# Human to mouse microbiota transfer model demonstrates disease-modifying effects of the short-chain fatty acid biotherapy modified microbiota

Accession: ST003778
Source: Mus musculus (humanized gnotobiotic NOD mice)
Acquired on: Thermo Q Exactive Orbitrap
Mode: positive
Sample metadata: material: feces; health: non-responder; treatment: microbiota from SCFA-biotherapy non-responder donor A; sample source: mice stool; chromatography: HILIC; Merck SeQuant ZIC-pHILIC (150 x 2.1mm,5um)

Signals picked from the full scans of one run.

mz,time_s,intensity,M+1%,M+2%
442.1438,812,1.9e6,-,-
436.2409,812,1.4e6,-,-
331.1638,812,1.2e6,-,-
371.2016,813,2.1e6,-,-
240.1430,813,1.2e6,-,-
296.1610,814,3.1e6,-,-
202.1193,814,2.6e6,-,-
325.1758,814,2.3e6,-,-
245.0635,814,2.0e6,-,-
346.1976,814,1.9e6,-,-
355.1496,814,1.6e6,-,-
171.0656,814,1.1e6,-,-
365.1530,814,2.6e6,-,-
360.2249,814,1.4e6,-,-
364.1989,815,3.4e6,-,-
234.1090,815,1.4e6,-,-
275.1605,816,3.4e6,-,-
254.0777,817,1.6e6,-,-
284.1254,817,1.6e6,-,-
361.2087,817,1.5e6,-,-
433.1828,817,1.2e6,-,-
389.2038,817,1.1e6,-,-
216.1348,817,1.1e6,-,-
443.2742,818,5.0e6,19,-
399.1375,818,2.1e6,-,-
305.0773,818,1.7e6,-,-
394.1620,818,1.2e6,-,-
363.1886,819,1.3e6,-,-
399.1775,819,1.3e6,-,-
318.1538,819,1.1e6,-,-
243.1457,820,4.3e6,-,-
377.1553,821,3.3e6,-,-
335.1621,821,2.2e6,27,-
384.2133,821,2.0e6,-,-
245.1249,821,2.0e6,-,-
288.1210,821,1.7e6,-,-
188.1035,821,1.4e6,-,-
248.1246,822,1.6e6,-,-
416.1555,822,1.1e6,-,-
150.0765,823,3.2e6,-,-
130.0866,824,5.5e6,-,-
132.0658,824,4.7e6,-,-
378.1768,824,4.1e6,-,-
218.1141,824,3.8e6,-,-
198.0767,825,4.0e6,-,-
348.0707,825,1.3e6,-,-
294.1818,825,2.1e6,-,-
112.0395,825,1.3e6,-,-
398.1962,825,1.1e6,-,-
274.1043,826,4.0e6,-,-
328.1389,826,1.8e6,-,-
300.1069,826,1.6e6,-,-
300.1674,826,1.5e6,-,-
122.0239,827,1.4e6,-,-
255.0844,827,1.2e6,-,-
458.1884,827,1.1e6,-,-
330.1324,828,2.2e6,-,-
375.1768,828,1.5e6,-,-
345.1783,828,1.4e6,-,-
260.1721,828,1.1e6,-,-
135.0556,829,1.9e6,-,-
307.1018,829,1.5e6,-,-
241.1300,830,5.7e6,12,7
205.1188,830,1.9e6,-,-
332.1330,832,5.7e6,15,-
274.1278,832,1.8e6,-,-
296.1351,832,1.7e6,-,-
307.1225,832,1.2e6,-,-
412.1819,832,1.1e6,-,-
232.0822,833,1.9e6,-,-
304.1385,833,1.7e6,-,-
257.1251,833,1.7e6,-,-
388.1604,833,1.6e6,-,-
208.0822,833,1.1e6,-,-
192.0871,834,5.5e6,9,-
132.1022,834,3.5e6,-,-
316.1507,834,3.1e6,-,-
294.1057,834,3.0e6,-,-
230.1137,834,2.3e6,-,-
277.1035,834,1.6e6,-,-
90.0550,835,4.8e6,-,-
282.1199,835,3.5e6,-,-
283.1646,835,2.7e6,-,-
227.1396,835,1.8e6,-,-
351.2284,835,1.8e6,-,-
308.1973,835,1.2e6,-,-
476.2357,835,1.6e6,-,-
173.0926,835,1.5e6,-,-
344.1553,835,1.2e6,-,-
355.1626,836,2.3e6,-,-
274.1880,836,2.3e6,-,-
220.1297,836,2.1e6,-,-
325.1391,836,1.6e6,-,-
268.1182,836,1.4e6,-,-
191.1032,836,1.2e6,-,-
349.1605,836,1.2e6,-,-
313.1762,837,5.3e6,19,-
322.1765,837,4.5e6,-,-
329.1329,837,1.2e6,-,-
224.0923,838,4.5e6,-,-
